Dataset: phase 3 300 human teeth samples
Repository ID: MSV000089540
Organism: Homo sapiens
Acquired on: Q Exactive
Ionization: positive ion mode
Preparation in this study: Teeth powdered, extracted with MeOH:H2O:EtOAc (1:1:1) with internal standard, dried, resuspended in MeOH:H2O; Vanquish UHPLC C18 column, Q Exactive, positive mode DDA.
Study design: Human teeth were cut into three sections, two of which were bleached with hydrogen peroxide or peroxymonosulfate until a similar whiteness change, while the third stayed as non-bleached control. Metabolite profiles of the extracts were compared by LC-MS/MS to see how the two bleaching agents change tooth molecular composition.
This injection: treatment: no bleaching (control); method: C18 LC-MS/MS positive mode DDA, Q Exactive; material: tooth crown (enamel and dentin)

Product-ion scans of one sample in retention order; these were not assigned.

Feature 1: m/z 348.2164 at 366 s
348.2151 = 100
97.0649 = 16
169.0866 = 12
113.0598 = 11
99.0441 = 9
101.0601 = 9
69.0702 = 7
123.0812 = 6
95.0855 = 6
117.0833 = 5
248.1271 = 5
99.0158 = 5

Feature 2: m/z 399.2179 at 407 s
399.2183 = 100
186.9670 = 7
66.0760 = 6
93.8836 = 6
56.8936 = 5

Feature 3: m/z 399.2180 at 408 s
399.2182 = 100
109.1012 = 11
123.0417 = 10
111.1167 = 6
231.0292 = 6
137.0575 = 5
351.0451 = 5
324.8362 = 5
254.1980 = 5
303.3621 = 5
228.8791 = 5
79.0921 = 4
205.1046 = 4
179.9619 = 4
64.0936 = 4
55.9159 = 4

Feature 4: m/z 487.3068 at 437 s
487.3074 = 100
123.0804 = 10
329.1747 = 8
385.2012 = 7
213.0589 = 7
121.1017 = 6
137.0581 = 6
140.9005 = 6
290.2364 = 6
69.0702 = 6
97.0652 = 5
101.0599 = 5
60.9865 = 4

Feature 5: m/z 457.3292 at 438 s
457.3300 = 100
123.0421 = 14
109.1012 = 12
137.0577 = 10
95.0856 = 9
69.0702 = 7
157.0543 = 7
248.2557 = 6
107.9669 = 6
97.0649 = 6
443.4106 = 5
184.8897 = 5
123.0807 = 5
121.0620 = 5
